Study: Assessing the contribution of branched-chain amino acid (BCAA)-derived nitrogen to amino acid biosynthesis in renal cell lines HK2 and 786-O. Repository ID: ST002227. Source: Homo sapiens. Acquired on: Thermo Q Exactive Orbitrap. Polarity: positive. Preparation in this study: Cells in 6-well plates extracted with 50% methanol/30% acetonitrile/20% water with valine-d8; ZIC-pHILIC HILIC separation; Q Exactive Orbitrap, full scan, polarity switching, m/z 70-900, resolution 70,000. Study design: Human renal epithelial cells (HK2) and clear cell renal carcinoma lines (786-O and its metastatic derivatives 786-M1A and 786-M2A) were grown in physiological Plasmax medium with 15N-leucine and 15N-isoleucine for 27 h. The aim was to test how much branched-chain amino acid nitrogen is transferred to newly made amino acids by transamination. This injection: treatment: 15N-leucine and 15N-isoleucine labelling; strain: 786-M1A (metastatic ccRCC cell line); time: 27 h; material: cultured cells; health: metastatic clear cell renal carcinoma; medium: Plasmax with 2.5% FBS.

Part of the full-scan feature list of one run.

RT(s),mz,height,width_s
12,84.044,1.2e6,23
38,84.044,1.2e6,40
46,144.982,9.6e6,116
46,146.980,4.1e6,116
79,234.076,4.5e6,6
82,492.322,2.0e6,6
84,674.460,1.8e6,8
84,748.522,1.7e6,9
84,680.477,1.3e6,7
86,724.524,2.0e6,8
86,554.174,1.7e6,8
86,628.192,1.3e6,8
87,391.283,1.2e8,10
87,149.023,1.4e7,14
87,744.550,6.1e6,12
87,744.586,3.7e6,10
87,413.265,3.4e6,39
87,718.535,3.3e6,13
87,190.049,3.1e6,10
87,494.346,2.0e6,13
87,697.451,1.4e6,9
87,480.155,1.3e6,9
87,631.411,1.3e6,9
87,653.424,1.3e6,10
87,719.464,1.3e6,9
87,371.100,1.1e6,8
88,732.550,7.8e7,10
88,730.535,1.8e7,10
88,746.565,1.1e7,12
88,706.535,7.3e6,12
88,718.571,3.9e6,12
88,279.158,3.9e6,14
88,746.601,3.7e6,12
88,728.519,2.1e6,12
88,81.394,2.0e6,8
88,389.110,1.8e6,9
88,81.393,1.8e6,9
88,675.437,1.4e6,8
88,720.549,1.3e6,10
88,359.163,1.2e6,10
88,741.476,1.2e6,10
90,704.520,8.4e6,10
90,350.289,2.0e6,10
90,394.315,2.0e6,10
90,716.555,1.9e6,12
90,438.341,1.3e6,10
90,227.200,1.2e6,13
91,703.572,1.1e7,10
91,650.436,1.5e6,10
91,678.504,1.5e6,10
92,414.283,2.1e7,10
92,397.257,6.4e6,10
92,285.132,2.8e6,12
92,701.556,2.4e6,10
92,675.541,2.3e6,10
92,267.122,2.1e6,13
92,429.248,1.6e6,12
92,530.284,1.3e6,14
92,430.278,1.3e6,10
92,672.406,1.2e6,10
94,341.195,7.8e6,12
94,606.368,2.2e6,9
94,650.393,1.5e6,12
95,419.239,3.6e6,21
95,183.077,2.6e6,9
95,562.341,1.9e6,10
95,584.354,1.7e6,12
95,628.380,1.6e6,12
95,736.429,1.2e6,9
95,502.291,1.2e6,10
96,648.378,2.8e6,9
96,692.403,1.8e6,10
96,518.316,1.5e6,10
96,540.328,1.4e6,12
96,358.221,1.4e6,13
96,163.075,1.4e6,8
96,496.302,1.3e6,10
96,207.158,1.3e6,8
96,564.357,1.2e6,9
97,560.325,3.4e6,9
97,604.351,3.2e6,9
97,522.353,2.6e6,10
97,434.338,2.4e6,9
97,524.369,1.6e6,10
97,284.169,1.5e6,6
97,294.154,1.5e6,8
97,520.331,1.5e6,9
97,328.195,1.4e6,8
97,480.343,1.3e6,10
99,516.300,3.5e6,8
99,496.338,3.2e6,9
99,476.305,1.8e6,8
99,466.327,1.7e6,9
100,190.089,5.4e6,6
100,388.253,3.7e6,6
100,472.273,3.6e6,8
100,315.173,3.5e6,31
100,432.279,2.6e6,7
100,345.184,1.3e6,25
100,311.178,1.2e6,33
101,344.227,6.1e6,6
101,428.247,3.3e6,8
101,193.143,1.5e6,6
103,300.200,8.1e6,6
103,343.294,3.5e6,6
103,283.174,3.1e6,6
103,384.221,2.3e6,6
103,402.232,1.8e6,9
104,176.073,2.5e7,5
104,239.148,7.7e6,6
104,233.095,4.3e6,5
104,314.180,3.8e6,8
104,256.174,3.3e6,6
104,270.154,3.2e6,6
104,253.127,2.7e6,6
104,358.206,2.6e6,9
104,340.195,1.5e6,5
104,328.159,1.2e6,6
104,372.185,1.2e6,8
105,162.058,2.0e7,5
105,219.079,5.1e6,5
105,195.122,4.5e6,6
105,213.073,2.4e6,5
105,209.101,1.8e6,6
105,191.091,1.4e6,8
105,261.120,1.3e6,6
106,185.096,4.6e7,8
106,110.065,2.8e7,8
106,123.096,8.1e6,8
106,184.090,1.9e6,8
106,207.078,1.7e6,8
106,139.017,1.3e6,6
106,109.058,1.1e6,6
108,190.107,9.0e6,17
108,369.350,4.8e6,18
108,148.042,2.4e6,9
109,171.112,1.4e7,22
109,104.070,1.1e7,21
109,246.169,1.1e7,9
109,100.112,2.1e6,51
109,216.066,1.8e6,22
110,220.117,7.5e7,9
110,242.099,1.7e7,9
110,202.107,1.4e6,9
111,250.050,1.3e6,23
113,212.094,4.4e7,22
113,234.076,1.1e7,22
113,194.084,7.8e6,23
113,141.113,2.3e6,22
114,232.153,2.0e7,8
114,111.066,1.7e6,42
115,146.165,2.3e6,18
115,111.116,1.2e6,101
123,300.288,1.3e6,32
128,326.377,1.1e6,20
144,128.953,1.7e6,48
151,233.914,1.8e6,19
152,235.912,1.6e6,19
156,83.060,2.7e6,132
156,84.044,1.3e6,103
156,233.095,1.2e6,6
157,162.058,1.7e7,6
157,239.138,1.2e7,6
157,261.120,6.4e6,6
157,219.079,6.2e6,9
157,124.087,5.1e6,9
157,355.062,2.0e6,6
158,185.096,6.9e7,6
158,110.065,4.2e7,6
158,326.377,1.9e7,6
158,123.096,1.2e7,6
158,148.042,7.4e6,5
158,123.055,4.2e6,6
158,298.096,4.0e6,5
158,205.063,3.8e6,5
158,229.060,3.2e6,5
158,101.071,3.2e6,9
158,413.149,2.8e6,5
158,184.090,2.5e6,6
158,207.078,2.2e6,5
158,270.154,2.1e6,5
158,158.153,2.1e6,5
158,196.063,2.1e6,6
158,146.026,2.1e6,5
158,314.180,1.7e6,6
158,230.151,1.7e6,5
158,109.058,1.7e6,5
158,253.127,1.6e6,5
158,167.086,1.5e6,6
158,229.154,1.3e6,5
158,284.294,1.2e6,13
158,204.122,1.2e6,6
160,118.086,7.1e6,10
160,332.330,5.4e6,13
160,342.372,2.7e6,14
160,209.101,2.5e6,6
161,246.169,3.4e7,8
161,83.060,2.0e6,6
162,234.076,2.8e6,40
165,244.153,1.5e6,9
166,104.070,4.5e6,50
171,304.299,1.4e7,23
174,220.117,1.3e8,17
174,202.107,2.3e6,17
175,232.153,7.4e7,12
175,242.099,2.5e7,17
175,83.060,2.2e6,27
176,111.066,1.6e6,94
176,101.071,1.5e6,13
179,84.044,1.1e6,8
188,268.103,3.2e6,12
192,128.953,1.3e6,54
196,101.071,1.6e6,28
200,136.048,3.8e6,5
200,136.061,1.2e6,13
201,124.087,2.0e6,6
201,166.086,1.9e6,18
205,218.138,4.3e7,15
205,115.063,1.6e6,6
206,114.066,1.5e8,13
206,227.124,9.5e6,10
206,115.069,6.4e6,13
206,136.048,6.3e6,9
206,249.106,1.2e6,10
207,84.044,1.2e6,32
210,141.113,1.2e6,27
211,83.060,2.2e6,20
211,241.154,1.7e6,180
211,101.071,1.7e6,12
212,210.133,1.1e7,15
212,114.091,2.2e6,14
215,189.073,3.6e6,14
219,166.086,5.3e7,13
219,120.080,2.0e7,13
219,194.084,3.8e6,28
219,103.054,1.5e6,13
223,141.113,1.2e6,13
224,83.060,2.0e6,14
228,124.087,2.2e6,17
229,104.070,4.4e6,41
236,84.044,1.2e6,26
238,262.164,1.2e6,22
241,84.044,1.2e6,9
242,114.091,2.4e6,33
242,83.060,2.0e6,5
242,101.071,1.7e6,33
245,87.093,2.3e6,6
246,119.089,1.1e6,8
248,134.102,2.2e6,8
250,86.096,2.0e6,15
251,114.091,2.4e6,5
252,133.098,4.2e7,36
252,132.101,2.2e7,17
252,87.093,3.7e6,8
252,83.060,2.2e6,10
256,204.122,1.3e8,19
256,162.075,7.3e6,10
256,104.070,5.1e6,33
257,163.072,1.9e6,17
259,124.087,1.9e6,13
263,101.071,1.5e6,8
263,118.081,1.2e6,6
264,86.096,1.6e6,6
264,84.044,1.3e6,56
265,127.072,1.6e6,14
269,118.086,2.4e8,18
269,119.089,1.4e7,18
271,87.093,3.7e6,15
271,83.060,2.3e6,41
273,132.101,2.5e7,19
273,86.096,3.1e6,13
273,114.091,2.3e6,15
274,124.086,2.1e6,18
275,101.071,1.7e6,13
280,248.148,5.1e6,22
282,124.087,2.0e6,30
287,150.058,1.1e7,19
287,133.031,3.0e6,21
292,104.070,5.7e6,16
292,114.091,2.6e6,77
292,141.113,1.3e6,81
292,111.116,1.2e6,35
297,83.060,1.9e6,5
304,188.070,2.8e7,21
304,83.060,2.1e6,10
305,205.096,4.1e7,19
305,234.076,4.7e6,81
307,159.091,1.8e6,23
309,124.087,2.2e6,9
310,146.980,3.9e6,190
316,124.087,1.9e6,5
318,83.060,2.1e6,32
323,142.159,1.8e7,19
323,124.087,2.0e6,12
325,111.116,1.2e6,40
337,128.143,1.9e6,18
338,104.070,6.0e6,49
338,111.066,1.8e6,115
338,119.089,1.5e6,12
341,80.131,6.5e6,8
342,124.087,2.2e6,21
345,166.107,2.0e6,19
346,118.086,3.8e7,22
346,83.060,2.4e6,11
347,116.070,3.9e6,5
347,119.083,2.4e6,24
347,101.071,1.8e6,46
350,126.136,9.1e7,19
350,80.131,1.1e7,17
350,125.130,2.5e6,19
350,167.162,1.7e6,20
353,212.094,5.4e7,83
353,194.084,1.1e7,61
353,171.112,8.0e6,247
353,190.107,3.9e6,101
353,124.086,3.0e6,49
353,130.159,3.0e6,20
353,114.091,2.5e6,8
353,364.267,2.0e6,17
353,117.074,1.7e6,5
353,288.252,1.3e6,39
357,170.092,6.4e6,23
362,116.070,3.2e8,6
364,100.112,1.1e6,38
365,116.066,2.5e6,10
366,116.057,2.6e6,6
366,101.071,1.9e6,43
367,116.082,2.2e6,5
370,116.070,6.3e8,7
371,354.201,1.5e6,31
375,116.059,1.6e6,9
375,309.147,1.1e6,25
376,116.082,3.6e6,13
376,231.133,2.0e6,20
376,116.103,1.3e6,15
377,84.044,1.5e6,44
379,116.070,7.7e8,13
379,327.157,6.1e6,27
380,138.052,1.8e6,24
381,117.067,8.6e7,28
381,194.047,1.5e6,25
382,116.074,6.2e6,26
382,157.097,3.7e6,31
382,116.105,2.1e6,25
382,116.035,1.7e6,8
382,116.063,1.7e6,26
382,160.034,1.4e6,24
384,116.059,2.5e6,9
384,116.036,1.8e6,28
385,116.066,4.8e6,23
385,83.060,2.6e6,18
389,104.070,2.0e6,26
391,116.084,2.6e6,14
395,83.060,2.4e6,16
401,114.091,1.8e6,9
401,124.087,1.5e6,10
409,117.073,1.4e6,5
410,136.075,1.2e6,190
411,117.067,1.9e6,5
414,285.046,1.2e6,38
415,117.067,1.5e6,15
419,100.112,1.4e6,24
419,393.049,1.3e6,34
419,660.061,1.1e6,31
420,340.046,2.8e6,36
420,607.058,1.2e6,30
421,162.106,3.6e6,6
421,83.060,2.2e6,18
422,711.067,1.7e7,35
422,444.055,3.1e6,35
422,721.052,1.4e6,31
424,713.064,2.2e7,33
424,717.058,9.5e6,34
424,709.070,9.2e6,34
424,499.055,3.9e6,33
424,446.052,3.4e6,34
424,497.058,3.0e6,35
424,707.073,2.4e6,33
424,336.052,1.7e6,36
424,552.059,1.5e6,19
424,391.052,1.2e6,35
425,162.112,6.8e8,12
425,338.049,3.7e6,36
425,501.052,3.1e6,33
425,448.049,2.1e6,36
425,503.049,1.4e6,29
425,442.058,1.2e6,33
425,342.043,1.2e6,36
425,605.061,1.2e6,30
427,162.117,3.4e6,14
430,162.090,4.4e6,8
430,117.067,2.7e6,5
431,182.080,3.8e7,10
431,136.075,7.4e6,13
431,165.054,6.7e6,9
431,162.119,5.8e6,23
431,162.132,4.3e6,16
431,119.049,1.5e6,8
431,84.044,1.3e6,28
431,147.044,1.2e6,10
